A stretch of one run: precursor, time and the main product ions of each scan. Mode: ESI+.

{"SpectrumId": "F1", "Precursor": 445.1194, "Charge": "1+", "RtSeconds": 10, "ms2": [[429.0881, 999], [341.3754, 432], [143.0280, 152], [128.8895, 138], [262.7503, 137], [343.1839, 119], [128.9429, 117], [307.6697, 107], [128.9900, 103], [128.8631, 100], [128.9216, 100], [318.3383, 97], [168.1606, 86], [192.7971, 78], [318.2724, 77], [128.8487, 75], [341.2621, 71], [192.8713, 71], [135.8857, 70], [128.8730, 68], [411.2781, 64], [234.2717, 63], [377.3885, 61], [422.0989, 59], [114.9519, 59], [318.1590, 57], [247.0461, 53]]}

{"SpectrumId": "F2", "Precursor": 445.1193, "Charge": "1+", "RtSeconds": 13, "ms2": [[429.0882, 999], [341.3385, 465], [128.9372, 226], [143.0465, 141], [307.7031, 138], [191.7840, 136], [129.0621, 133], [128.8953, 115], [192.8182, 114], [341.2307, 112], [129.0193, 111], [343.1811, 104], [262.7487, 101], [341.3808, 96], [341.0122, 95], [128.9935, 91], [128.9671, 88], [353.2357, 85], [129.0389, 83], [192.8971, 83], [156.9944, 79], [318.3848, 78], [318.3239, 74], [170.9822, 70], [192.8006, 67], [128.9524, 63], [200.9875, 63], [343.1440, 62]]}

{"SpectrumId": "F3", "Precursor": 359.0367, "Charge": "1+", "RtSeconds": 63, "ms2": [[183.0050, 999], [341.0717, 514], [341.3326, 429], [190.9888, 282], [353.1938, 241], [190.9714, 241], [191.0074, 226], [173.0664, 189], [143.0300, 157], [128.9662, 151], [128.9134, 139], [182.1286, 132], [343.1837, 127], [191.0226, 123], [262.7510, 113], [183.0754, 97], [128.8929, 93], [183.0510, 93], [214.9960, 88], [128.8705, 85], [341.2859, 82], [128.9577, 71], [191.0577, 70], [170.9791, 67], [129.0106, 66], [128.9456, 66], [318.6879, 65], [192.8294, 63]]}

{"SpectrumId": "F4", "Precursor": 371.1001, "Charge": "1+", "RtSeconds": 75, "ms2": [[355.0688, 999], [341.3161, 297], [143.0348, 115], [343.1836, 106], [191.7696, 104], [128.8456, 87], [262.7529, 80], [128.9498, 77], [128.8313, 76], [307.6841, 75], [128.8748, 75], [128.8889, 72], [128.9032, 57], [348.9438, 52], [170.9836, 52], [128.9928, 50], [318.0613, 48], [94.9645, 46], [318.1068, 42], [168.1626, 41]]}

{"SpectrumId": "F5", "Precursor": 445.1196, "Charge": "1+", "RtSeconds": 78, "ms2": [[429.0879, 999], [341.3349, 424], [283.6847, 263], [353.2151, 147], [427.0191, 130], [262.7441, 125], [128.9961, 114], [128.8961, 113], [128.9554, 112], [341.0175, 108], [343.1759, 107], [348.9399, 102], [128.8385, 97], [128.8800, 95], [128.8503, 91], [318.2465, 89], [128.8452, 88], [341.2769, 85], [128.9189, 74], [173.0881, 72], [173.0708, 70], [192.8076, 70], [128.9036, 66], [318.0784, 63], [143.0441, 63], [192.8834, 62], [252.9737, 61], [128.9378, 59]]}

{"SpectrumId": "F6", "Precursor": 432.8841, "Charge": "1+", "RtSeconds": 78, "ms2": [[414.1757, 999], [415.1794, 277], [341.3223, 265], [289.1292, 251], [320.9187, 212], [353.1834, 168], [143.0249, 106], [173.0608, 104], [416.1157, 97], [322.9154, 94], [128.9171, 77], [343.1687, 74], [317.1247, 72], [129.0083, 65], [262.7430, 62], [348.9326, 62], [128.9088, 58], [128.8659, 57], [318.2854, 57], [192.8222, 55], [256.1194, 54], [210.9511, 52], [168.1526, 48], [128.8516, 48], [341.2141, 47], [192.8015, 47], [290.1290, 47], [128.9378, 46]]}

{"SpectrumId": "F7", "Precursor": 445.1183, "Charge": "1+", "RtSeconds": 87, "ms2": [[429.0875, 999], [341.3226, 411], [143.0352, 141], [128.9422, 135], [191.7702, 130], [128.8470, 106], [343.1776, 106], [262.7462, 101], [128.8875, 97], [128.8970, 95], [128.9842, 90], [341.0212, 78], [128.9283, 76], [192.8005, 73], [128.8826, 72], [359.0264, 71], [318.2187, 70], [128.8576, 70], [318.3472, 61], [129.0091, 60], [173.0734, 58], [318.3824, 58], [170.9830, 54], [318.1421, 54], [318.1697, 51], [128.8396, 47], [433.4859, 47]]}

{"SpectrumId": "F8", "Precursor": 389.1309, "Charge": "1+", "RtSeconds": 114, "ms2": [[316.1147, 999], [173.0417, 726], [341.3727, 329], [298.1042, 166], [143.0247, 113], [128.9519, 99], [128.8933, 94], [262.7511, 94], [343.1820, 92], [372.1030, 88], [251.0807, 79], [128.9066, 79], [128.8723, 79], [128.8616, 77], [129.0397, 70], [318.2453, 64], [156.9704, 62], [353.1799, 60], [341.4102, 54], [318.3678, 54], [192.8174, 48], [203.9047, 48], [383.8443, 48], [128.9975, 47], [341.2587, 47], [316.3754, 44], [128.8830, 43], [153.8354, 41]]}

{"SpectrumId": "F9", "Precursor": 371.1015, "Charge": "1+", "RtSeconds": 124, "ms2": [[355.0689, 999], [341.2987, 280], [343.1809, 118], [143.0324, 102], [262.7480, 92], [191.7685, 84], [128.8537, 75], [341.4036, 69], [128.8877, 66], [341.1984, 55], [128.9279, 54], [128.8762, 54], [318.1850, 53], [128.9688, 53], [170.9842, 48], [348.9526, 46], [341.2303, 42]]}

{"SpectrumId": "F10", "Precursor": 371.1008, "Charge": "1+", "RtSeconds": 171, "ms2": [[355.0688, 999], [341.2968, 236], [191.7714, 89], [143.0361, 82], [128.8640, 74], [343.1830, 72], [262.7511, 69], [128.9089, 60], [128.9528, 60], [348.9378, 56], [128.8842, 55], [128.9192, 52], [318.2976, 51], [318.1513, 50], [307.6823, 46], [341.4052, 41]]}

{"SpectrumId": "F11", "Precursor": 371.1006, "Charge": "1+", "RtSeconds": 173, "ms2": [[355.0685, 999], [341.3029, 241], [191.7715, 97], [128.8599, 77], [262.7536, 73], [143.0360, 72], [343.1887, 62], [307.6831, 62], [318.2726, 61], [341.3546, 59], [156.9845, 57], [128.9076, 55], [341.2362, 50], [318.1378, 49], [353.2093, 48], [128.8871, 47], [128.8503, 45], [348.9618, 43], [341.3994, 42]]}

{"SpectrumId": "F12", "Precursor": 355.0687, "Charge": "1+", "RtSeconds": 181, "ms2": [[285.0090, 999], [341.3620, 365], [266.9987, 356], [197.0673, 213], [268.9780, 137], [262.7542, 119], [343.1896, 114], [143.0209, 108], [128.9122, 106], [128.8641, 100], [128.8852, 86], [318.2716, 79], [318.1528, 78], [128.8568, 64], [128.8398, 62], [128.8304, 54], [341.4213, 52], [318.0235, 50], [124.8737, 48], [318.3562, 47], [129.0521, 47], [202.0145, 46], [188.0024, 46], [143.0686, 40]]}

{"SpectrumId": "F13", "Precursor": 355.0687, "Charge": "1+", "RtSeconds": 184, "ms2": [[285.0087, 999], [266.9983, 364], [341.3645, 359], [343.1795, 127], [262.7468, 118], [128.8541, 115], [197.0662, 103], [143.0295, 98], [268.9793, 88], [339.0406, 82], [128.9203, 75], [128.9420, 69], [128.9654, 68], [156.9765, 67], [128.8858, 66], [128.8989, 65], [318.3778, 65], [128.8379, 65], [128.9094, 63], [353.2009, 61], [192.9786, 60], [128.8291, 53], [168.1594, 53], [278.7795, 50], [128.9568, 50], [240.0237, 46], [107.0747, 41], [163.1376, 41]]}

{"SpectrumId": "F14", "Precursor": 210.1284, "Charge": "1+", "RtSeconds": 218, "ms2": [[192.0950, 999], [193.1013, 473], [191.0887, 250], [53.9297, 52], [53.9369, 46]]}

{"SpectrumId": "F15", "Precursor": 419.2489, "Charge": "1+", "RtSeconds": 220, "ms2": [[210.1280, 999], [192.0952, 268], [193.1014, 120], [191.0886, 70], [341.3446, 45]]}

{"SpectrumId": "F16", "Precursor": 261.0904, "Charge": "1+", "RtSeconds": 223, "ms2": [[164.0371, 999], [122.0266, 154], [128.8747, 153], [143.0314, 148], [128.8419, 125], [70.9211, 120], [170.9847, 112], [128.8304, 109], [128.9527, 106]]}

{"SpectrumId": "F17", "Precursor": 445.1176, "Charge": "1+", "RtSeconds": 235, "ms2": [[429.0879, 999], [341.3326, 438], [343.1677, 136], [262.7383, 130], [143.0296, 129], [128.8537, 121], [128.8756, 115], [318.1315, 109], [307.6694, 91], [341.0175, 78], [353.1929, 76], [128.9517, 71], [318.0023, 69], [128.8330, 69], [128.9077, 67], [128.9025, 67], [128.9973, 65], [348.9465, 64], [341.2259, 63], [282.9366, 63], [318.3663, 62], [429.2797, 59], [435.2395, 56], [128.8443, 55], [157.1989, 55], [332.9458, 55], [176.8489, 55], [278.8632, 54]]}

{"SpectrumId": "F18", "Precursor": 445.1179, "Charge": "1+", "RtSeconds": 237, "ms2": [[429.0878, 999], [341.3029, 328], [191.7718, 140], [128.8671, 110], [128.8855, 110], [262.7357, 108], [307.6884, 105], [143.0386, 99], [343.1666, 99], [359.0249, 89], [128.9222, 89], [348.9672, 85], [128.9555, 83], [318.2583, 78], [343.2047, 77], [353.2127, 74], [341.2118, 73], [262.7633, 70], [173.0736, 69], [128.8283, 67], [279.3184, 66], [341.3746, 64], [318.3579, 62], [318.1558, 62], [318.3034, 58], [128.9643, 57], [128.8565, 54]]}

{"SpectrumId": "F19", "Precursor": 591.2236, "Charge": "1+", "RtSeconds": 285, "ms2": [[412.0345, 999], [341.3173, 181], [467.1325, 121], [572.0997, 110], [340.0505, 83], [343.1972, 68], [262.7605, 55], [474.9936, 44], [310.0394, 41]]}

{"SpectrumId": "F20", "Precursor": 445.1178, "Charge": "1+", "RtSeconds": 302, "ms2": [[429.0879, 999], [341.3537, 467], [343.1935, 155], [143.0269, 140], [128.8389, 125], [262.7550, 124], [341.0211, 116], [128.9216, 113], [318.2682, 106], [128.9460, 104], [128.8864, 101], [318.3441, 90], [262.7878, 88], [128.8598, 78], [307.6697, 75], [129.0857, 75], [192.7984, 75], [341.4096, 73], [156.9738, 68], [359.0302, 64], [192.7801, 64], [311.3304, 61], [113.1463, 59], [128.9567, 59], [128.9964, 58], [252.9945, 57], [318.1100, 57], [138.9803, 56]]}

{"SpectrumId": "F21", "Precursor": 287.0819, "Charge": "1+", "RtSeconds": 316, "ms2": [[177.0669, 999], [143.0242, 70], [128.8578, 61], [70.9212, 49], [128.8457, 47], [128.9566, 45], [128.9126, 44], [130.0643, 41]]}

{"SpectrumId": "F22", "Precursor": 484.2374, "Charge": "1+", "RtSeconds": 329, "ms2": [[308.1849, 999], [341.3265, 588], [467.1130, 264], [143.0292, 169], [128.8359, 166], [343.1835, 159], [307.6714, 155], [128.8633, 143], [156.9758, 134], [474.9779, 130], [128.9314, 117], [128.8974, 109], [341.2132, 100], [128.8869, 93], [128.9567, 93], [318.3474, 91], [312.9787, 82], [283.7626, 81], [252.1658, 77], [467.4146, 74], [262.7513, 72], [294.1531, 71], [262.7411, 71], [242.8998, 71], [345.4137, 70], [128.9477, 68], [433.0792, 67], [463.8715, 64]]}

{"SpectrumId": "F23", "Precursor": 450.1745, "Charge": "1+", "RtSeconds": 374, "ms2": [[274.1434, 999], [341.3852, 434], [203.0708, 202], [262.7589, 143], [143.0235, 131], [343.1909, 128], [128.8487, 97], [318.1094, 85], [128.9406, 81], [318.3476, 78], [128.9087, 77], [128.8965, 77], [128.8784, 76], [128.8242, 75], [359.4103, 71], [353.1800, 66], [222.0227, 64], [168.1655, 64], [249.9683, 63], [318.1953, 61], [431.8037, 53], [172.0499, 53], [286.0148, 52], [315.9565, 50]]}

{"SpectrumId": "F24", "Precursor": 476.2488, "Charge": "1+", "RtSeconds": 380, "ms2": [[300.2163, 999], [341.3857, 216], [467.1317, 148], [441.1388, 125], [241.1420, 100], [128.8549, 80], [143.0367, 79], [262.7622, 76], [343.2012, 64], [191.7730, 63], [307.6835, 55], [318.1268, 51], [128.9218, 49]]}

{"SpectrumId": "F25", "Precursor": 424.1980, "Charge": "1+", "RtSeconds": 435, "ms2": [[231.1409, 999], [248.1673, 734], [341.3782, 270], [262.7477, 89], [343.1824, 84], [191.7701, 82], [143.0352, 82], [407.1708, 76], [128.8958, 72], [213.1478, 71], [128.9766, 70], [128.8659, 67], [128.8313, 57], [318.2024, 52], [128.8536, 52], [307.6846, 46], [128.9365, 46], [170.9870, 45], [192.7772, 44], [156.9819, 43], [325.7279, 41], [128.9193, 41], [348.9539, 40]]}

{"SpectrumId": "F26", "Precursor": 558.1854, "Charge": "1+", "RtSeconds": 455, "ms2": [[250.1111, 999], [382.1533, 582], [341.4150, 448], [467.1008, 269], [194.0491, 212], [182.0495, 167], [191.7784, 142], [143.0401, 120], [343.1769, 119], [262.7464, 98], [353.2184, 97], [173.0772, 87], [307.6928, 83], [318.2746, 83], [474.9525, 80], [318.1245, 66], [348.9450, 62], [280.0713, 61], [168.1558, 60], [279.3080, 55]]}

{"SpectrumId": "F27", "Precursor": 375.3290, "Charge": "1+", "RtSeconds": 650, "ms2": [[313.2366, 999], [211.2043, 198], [343.1963, 103], [143.0326, 102], [128.8746, 91], [262.7596, 81], [128.9234, 78], [128.8488, 77], [341.3522, 76], [128.8326, 69], [128.9665, 67], [318.1830, 63], [318.3059, 61], [348.9553, 54], [128.9745, 53], [128.8628, 51], [156.9800, 50], [353.2027, 50], [128.8942, 49], [242.8000, 44]]}

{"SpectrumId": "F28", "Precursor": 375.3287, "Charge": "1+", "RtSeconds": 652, "ms2": [[313.2365, 999], [211.2058, 269], [128.8535, 115], [262.7502, 115], [343.1838, 115], [143.0308, 108], [348.9523, 100], [128.8972, 95], [128.9063, 95], [307.6715, 81], [128.9531, 74], [353.1968, 73], [318.0892, 71], [128.8417, 69], [341.3933, 69], [128.9581, 68], [128.8293, 66], [156.9761, 60], [335.2451, 59], [284.0783, 58], [192.8065, 56], [128.9230, 55], [149.0456, 50], [357.6775, 50], [128.9353, 49], [318.0226, 49], [253.8338, 49], [267.1677, 48]]}

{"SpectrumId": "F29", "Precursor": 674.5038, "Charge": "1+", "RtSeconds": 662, "ms2": [[657.4768, 999], [341.4239, 243], [672.6257, 159], [467.1007, 148], [572.1096, 139], [503.3032, 82], [474.9617, 80], [343.1779, 68], [262.7424, 57], [287.2578, 52], [348.9559, 48], [318.2280, 48], [613.4477, 46], [623.6600, 46], [318.1089, 45], [623.8095, 41], [307.6689, 40]]}

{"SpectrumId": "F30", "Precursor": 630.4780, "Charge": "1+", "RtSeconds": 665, "ms2": [[613.4509, 999], [467.1100, 287], [572.0906, 251], [474.9702, 111], [343.1865, 107], [459.2791, 106], [262.7513, 96], [348.9556, 85], [318.1783, 80], [168.1614, 71], [318.0543, 60], [623.6962, 59], [278.8374, 58], [173.0589, 55], [262.8710, 51], [621.3959, 50], [616.7324, 49], [484.8270, 49], [555.7444, 49], [486.5248, 48], [316.0847, 48], [270.2819, 43], [500.0432, 41]]}

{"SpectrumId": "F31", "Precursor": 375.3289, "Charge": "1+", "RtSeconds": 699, "ms2": [[313.2365, 999], [211.2050, 262], [128.9205, 116], [343.1739, 116], [262.7435, 114], [128.8460, 113], [128.8663, 107], [143.0301, 100], [128.9990, 100], [128.9095, 99], [128.9559, 90], [192.8097, 89], [128.8861, 85], [348.9464, 85], [318.2648, 81], [353.2082, 73], [128.8352, 62], [192.7883, 62], [262.8083, 61], [279.8390, 58], [281.0389, 57], [98.9609, 55], [220.8633, 53], [103.0588, 53], [156.9776, 53], [95.0010, 49], [129.0206, 48], [112.8832, 45]]}

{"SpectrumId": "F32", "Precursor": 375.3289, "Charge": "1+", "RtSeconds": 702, "ms2": [[313.2366, 999], [190.9782, 247], [190.9961, 228], [191.0122, 210], [211.2051, 202], [343.1761, 170], [262.7461, 169], [190.9621, 147], [143.0271, 141], [307.6637, 109], [128.8801, 99], [128.8898, 95], [128.8645, 92], [128.9099, 92], [168.1553, 90], [318.2207, 82], [191.0313, 80], [318.2630, 78], [341.3336, 76], [128.9373, 76], [128.9813, 64], [94.9586, 60], [328.2066, 56], [92.1240, 55], [283.1889, 51], [109.9111, 48], [244.1308, 45]]}

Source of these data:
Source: Homo sapiens
Instrument: LTQ Orbitrap
Method: positive ionization, DDA, LTQ Orbitrap
Material: urine
Treatment: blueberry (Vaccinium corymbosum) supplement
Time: 360 min
Project: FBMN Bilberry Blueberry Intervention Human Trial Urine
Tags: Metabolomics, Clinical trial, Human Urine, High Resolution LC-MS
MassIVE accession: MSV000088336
